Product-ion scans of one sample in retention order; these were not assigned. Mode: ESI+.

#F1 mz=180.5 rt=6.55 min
162.5	100
148.6	35
152.6	22
166.6	15
122.7	12
134.7	11
154.8	8
170.5	7
108.7	6
105.0	5
137.7	4
151.4	3
125.0	3
147.9	2

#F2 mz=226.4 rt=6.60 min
208.5	100
226.2	79
198.8	35
181.8	26
162.9	21
149.9	20
207.5	19
199.6	18
180.8	16
126.6	14
182.8	12
179.5	12
96.9	11
197.7	11
137.7	7
166.5	5

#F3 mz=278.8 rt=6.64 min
204.5	100
149.0	36
166.6	34
278.8	24
138.5	11
264.3	10
140.7	9
163.0	8
201.7	7
232.7	5
107.8	4
220.9	4
206.4	3
269.7	3
178.6	3

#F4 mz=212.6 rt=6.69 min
194.8	100
167.9	55
193.8	47
176.3	42
180.7	37
197.5	35
183.1	34
179.6	34
183.8	33
153.2	20
134.6	19
131.7	13
150.0	12
195.6	12
151.1	12
167.1	10
122.3	9
184.8	9
149.0	8
138.7	8
177.3	6
169.7	5

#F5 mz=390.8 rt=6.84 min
148.9	100
278.7	67
166.7	57
260.4	18
112.6	4
259.7	4
277.9	2

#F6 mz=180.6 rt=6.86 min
162.7	100
152.7	31
122.9	23
163.7	22
148.7	21
166.6	20
69.3	17
162.0	17
136.7	15
147.4	10
165.6	9
106.8	8
116.2	8
133.7	8
165.0	7
172.5	6
138.5	6
134.5	5
96.2	5

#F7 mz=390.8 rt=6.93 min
148.9	100
278.7	63
166.7	44
260.3	14
112.7	4
258.6	3

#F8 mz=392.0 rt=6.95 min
148.9	100
278.7	88
166.7	48
260.6	21
259.8	6
112.5	5
149.9	4
258.8	2

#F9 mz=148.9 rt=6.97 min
116.6	100
134.5	99
120.7	38
149.0	32
129.9	30
138.6	19
104.7	15
101.8	9
130.7	9
133.8	7
131.6	5
84.7	5
106.8	5
105.6	3

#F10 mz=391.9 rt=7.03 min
148.9	100
278.6	75
166.7	43
260.3	23
149.9	4
112.6	3

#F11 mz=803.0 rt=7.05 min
785.3	100
681.4	64
711.8	13

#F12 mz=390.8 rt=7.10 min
148.9	100
278.7	74
166.7	55
260.5	17
259.8	4
112.5	4
277.8	4
259.2	3

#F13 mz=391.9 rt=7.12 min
148.9	100
278.6	89
166.7	55
260.4	28
259.5	3
112.6	3
279.6	2

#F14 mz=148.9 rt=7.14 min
116.6	100
134.6	61
133.8	46
148.9	44
101.9	27
104.8	19
138.2	18
100.9	15
130.6	15
72.6	8
115.7	3
129.6	2

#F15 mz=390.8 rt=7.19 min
148.9	100
278.7	76
166.7	53
260.4	23
112.4	6
277.9	3
259.6	3
162.9	2

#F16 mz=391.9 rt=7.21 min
148.9	100
278.7	74
166.7	61
260.6	24
259.9	6
112.6	5
279.7	5
162.8	3
259.2	3
148.3	3
180.6	3
166.0	2

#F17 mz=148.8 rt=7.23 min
116.5	100
134.5	76
148.7	13
130.6	13
100.4	11
120.7	11
104.7	11
129.8	10
101.9	8
102.9	8
132.2	5
138.6	5
111.6	3
133.4	3
70.8	3

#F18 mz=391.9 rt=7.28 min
148.9	100
278.7	69
166.7	51
260.0	15
260.7	12
112.3	5
149.9	4
279.7	4
278.1	4
358.5	3

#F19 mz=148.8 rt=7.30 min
116.6	100
148.8	32
134.5	22
129.9	10
138.8	6
120.8	6
130.8	4
137.8	2

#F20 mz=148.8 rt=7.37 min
116.4	100
134.4	81
129.6	27
147.1	24
104.8	24
121.1	12
137.4	9
42.7	9
131.7	7
54.9	7
148.9	6
100.4	6
84.7	4
133.1	4
106.0	2

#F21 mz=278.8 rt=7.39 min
204.5	100
148.8	71
166.6	31
274.6	12
203.7	12
266.6	12
224.4	7
232.7	7
278.8	7
250.6	7
187.0	5
133.0	4
200.3	4
220.8	3
263.6	3
260.9	3
249.4	2
235.5	2

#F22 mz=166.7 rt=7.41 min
152.5	100
134.7	33
148.7	15
166.5	13
104.7	7
134.1	7
138.8	6
119.9	6
132.8	4
83.8	3
138.1	3
120.9	3
162.6	2

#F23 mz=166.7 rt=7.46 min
152.5	100
134.7	40
166.8	19
148.7	11
151.8	11
119.9	10
149.8	5
138.8	5
154.8	4
122.7	4
140.4	3
120.9	3
137.8	3
146.7	3
104.7	2
136.5	2
96.8	2
94.8	2
124.5	2

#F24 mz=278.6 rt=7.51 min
204.6	100
250.3	47
166.9	43
148.9	40
278.9	28
234.4	24
264.4	17
239.1	17
206.4	15
260.3	15
263.6	14
172.2	14
202.9	13
268.7	12
225.0	11
138.8	11
142.7	11
236.4	10
100.7	9
244.0	8
186.8	8
259.7	7
241.7	6
249.6	6
256.2	5
210.8	5
211.6	5
242.7	2

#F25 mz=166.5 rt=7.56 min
152.5	100
134.6	49
166.5	10
148.7	8
104.7	7
138.6	5
119.7	5
151.5	4
150.0	4
121.1	3
137.6	3
164.6	2
140.7	2

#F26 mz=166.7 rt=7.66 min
152.5	100
134.6	60
148.9	17
119.9	8
138.8	7
151.5	6
130.7	5
167.1	4
74.7	3
148.0	3

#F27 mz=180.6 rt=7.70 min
162.9	100
152.9	50
180.8	40
148.6	27
166.4	23
165.6	21
122.7	12
167.1	12
137.6	12
104.8	9
134.6	8
150.6	6
119.0	6
121.0	6
161.7	5
163.6	5
69.9	5
136.6	4
105.9	3
123.9	2
149.3	2
131.5	2

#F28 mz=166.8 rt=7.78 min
152.5	100
134.6	41
149.0	13
138.9	10
119.5	7
166.7	6
149.9	3
122.6	3

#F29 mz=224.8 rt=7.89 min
180.9	100
177.7	19
192.9	12
205.8	11
182.0	10
224.9	10
196.7	9
206.9	7
128.9	6
162.9	5
189.0	5
180.2	5
212.1	5
105.0	3
161.9	3
192.1	3
114.7	3
95.8	2
197.6	2

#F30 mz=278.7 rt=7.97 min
204.5	100
148.8	51
166.7	29
214.3	27
254.3	25
242.3	23
247.0	23
232.7	20
231.6	18
278.7	18
250.3	14
149.6	10
252.4	9
189.0	8
216.1	8
251.0	7
136.9	7
260.6	6
197.9	5
234.8	4
216.8	3
222.7	3
264.3	3
203.8	2

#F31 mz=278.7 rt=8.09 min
204.3	100
149.0	47
263.5	27
166.6	21
107.8	18
204.9	12
207.7	9
264.6	8
201.1	7
248.3	6
179.2	3
250.3	3

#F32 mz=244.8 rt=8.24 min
226.8	100
244.9	65
214.9	26
119.9	24
216.3	22
226.0	21
131.0	19
228.2	17
227.5	12
180.5	11
235.5	10
146.8	9
200.5	7
69.7	7
170.9	7
136.5	6
203.9	5
217.0	5
201.5	3

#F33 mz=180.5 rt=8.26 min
162.8	100
148.7	65
104.9	37
152.6	25
166.1	23
122.9	22
92.7	19
144.8	16
134.3	14
154.2	12
170.6	11
136.6	11
164.0	10
125.0	9
87.5	8
160.9	6
97.9	6
106.3	5

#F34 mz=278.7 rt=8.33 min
204.5	100
148.8	86
224.1	43
278.8	38
166.7	36
263.4	33
222.6	19
268.5	16
249.6	16
180.8	14
264.5	14
260.6	13
250.6	10
200.6	10
86.8	6
210.3	6
190.9	2

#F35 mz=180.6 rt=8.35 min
162.8	100
122.6	90
148.7	79
165.7	29
166.7	26
104.8	23
147.7	22
134.8	19
91.6	16
120.8	15
152.4	12
163.9	7
122.0	7
170.3	3

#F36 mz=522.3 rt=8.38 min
409.6	100
395.6	33
505.3	18
374.0	18
326.6	17
365.6	16
410.7	15
293.9	14
396.7	12
473.0	10
422.0	10
425.2	10
511.0	9
502.7	8
349.2	7
522.4	7
461.0	7
283.2	6
226.6	6
464.8	5
297.8	5
183.5	4
239.5	4
299.6	4
268.7	4
444.1	3
478.0	3
377.0	3

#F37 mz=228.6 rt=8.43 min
210.7	100
228.5	19
107.8	15
184.8	12
150.8	10
186.8	9
172.1	8
182.5	6
211.9	6
161.0	4
168.8	4
122.5	4
196.9	4
177.8	4
154.6	3
200.9	3

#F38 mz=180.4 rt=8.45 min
162.7	100
152.8	32
134.7	30
166.7	27
170.3	25
161.4	18
148.7	16
153.5	14
104.7	12
125.0	9
133.8	9
105.7	8
70.5	6
144.9	4
150.6	4

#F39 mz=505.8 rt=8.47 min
489.1	100
292.0	78
459.5	74
432.5	59
497.3	56
411.3	49
462.3	35
477.7	32
268.7	29
366.7	28
400.6	26
376.3	26
226.3	20
494.6	20
442.9	18
284.2	16
487.0	14
461.1	10

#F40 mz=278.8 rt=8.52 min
204.5	100
148.9	33
166.7	28
260.7	19
250.8	9
235.2	9
222.8	7
182.1	6
206.9	4
249.8	4
188.5	4
112.6	4
228.2	2

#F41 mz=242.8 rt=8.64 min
242.9	100
228.6	17
224.6	16
165.0	15
129.6	11
199.8	6
212.2	5
186.5	5
197.0	5
232.1	5
214.7	4
225.5	3
206.6	3
195.7	2
182.3	2
216.2	2
240.5	2
227.1	1
166.9	1
197.7	1
140.9	1

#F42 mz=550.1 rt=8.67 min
435.0	100
504.9	29
514.8	28
502.8	19
268.0	19
453.0	18
496.7	17
447.6	16
531.7	15
451.5	15
288.7	13
406.8	11
540.0	10
325.6	10
487.0	9
491.6	9
494.2	8
520.1	7
436.0	6
476.4	5

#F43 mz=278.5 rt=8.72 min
204.6	100
260.3	50
148.9	31
263.4	18
172.8	18
278.6	17
166.7	15
245.2	13
242.8	13
168.0	10
162.0	8
260.9	6
235.8	4
250.3	3

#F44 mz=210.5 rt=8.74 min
182.8	100
166.8	70
195.3	46
192.7	41
148.9	39
200.4	24
164.3	21
69.9	15
177.7	11
106.7	11
168.1	11
150.0	8
179.0	6
181.2	6
114.7	5
122.7	5
126.5	5
154.9	4
87.0	4
193.7	4
83.9	4
163.0	4
177.1	3
152.7	2

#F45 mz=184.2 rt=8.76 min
155.7	100
154.7	42
166.8	36
156.7	19
127.7	13
164.7	10
167.7	9
126.4	8
165.8	7
106.9	7
120.4	6
169.7	6
85.9	3
71.6	3

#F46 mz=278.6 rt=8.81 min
204.6	100
263.5	71
148.8	63
250.9	46
240.4	44
203.0	31
260.8	30
166.6	25
224.5	22
264.6	21
242.4	20
232.6	19
146.9	19
142.7	18
273.2	16
249.7	14
180.7	11
167.6	9
190.9	9
157.5	8
220.9	6
192.6	5
266.9	5

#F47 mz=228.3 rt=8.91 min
210.7	100
182.5	27
228.1	24
166.0	12
121.0	8
171.6	8
208.4	8
141.8	5
104.8	4
108.0	4
192.6	4
209.8	3
226.5	3
135.4	2
170.0	2

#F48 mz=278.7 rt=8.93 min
204.5	100
149.0	78
264.0	32
166.5	29
250.9	16
137.0	13
263.2	12
109.0	11
135.8	11
200.6	10
259.7	10
268.6	7
218.4	6
261.3	6
162.9	6
243.1	5
205.6	4
264.8	4
216.6	3
201.6	2

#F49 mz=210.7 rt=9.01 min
148.9	100
166.8	94
182.8	85
210.6	41
192.5	32
154.8	19
178.0	15
83.8	12
149.8	12
195.2	10
112.9	9
207.0	8
202.9	8
167.9	7
109.2	7
85.6	6
163.4	6
69.5	6
126.6	6
140.8	5
117.8	5
174.9	4
174.1	4
138.0	4
164.6	4
194.0	4

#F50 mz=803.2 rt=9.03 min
412.9	100
680.4	14
300.5	11
548.5	10
783.8	8
645.1	3
505.3	3
619.6	2

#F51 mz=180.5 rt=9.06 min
162.7	100
148.8	65
166.6	48
136.4	21
152.7	19
95.7	17
144.7	17
120.9	14
105.2	11
122.7	11
151.9	9
119.9	9
113.2	7
116.8	7
155.7	4
98.1	3
132.5	3
165.5	3
149.7	2

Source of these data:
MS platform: LCQ Advantage
Study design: Pseudomonas aeruginosa PA14 was grown with or without the bile acid taurolithocholic acid (TLCA) to see how it alters specialized metabolism. Extracts were separated into fractions A-G and analysed by tandem MS, with media-only and media plus TLCA controls.
This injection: treatment: taurolithocholic acid (TLCA); run type: medium control
Project: Biofilm inhibitor taurolithocholic acid alters colony morphology, specialized metabolism, and virulence of Pseudomonas aeruginosa
Tags: Bile acids, biofilms, taurolithocholic acid
MassIVE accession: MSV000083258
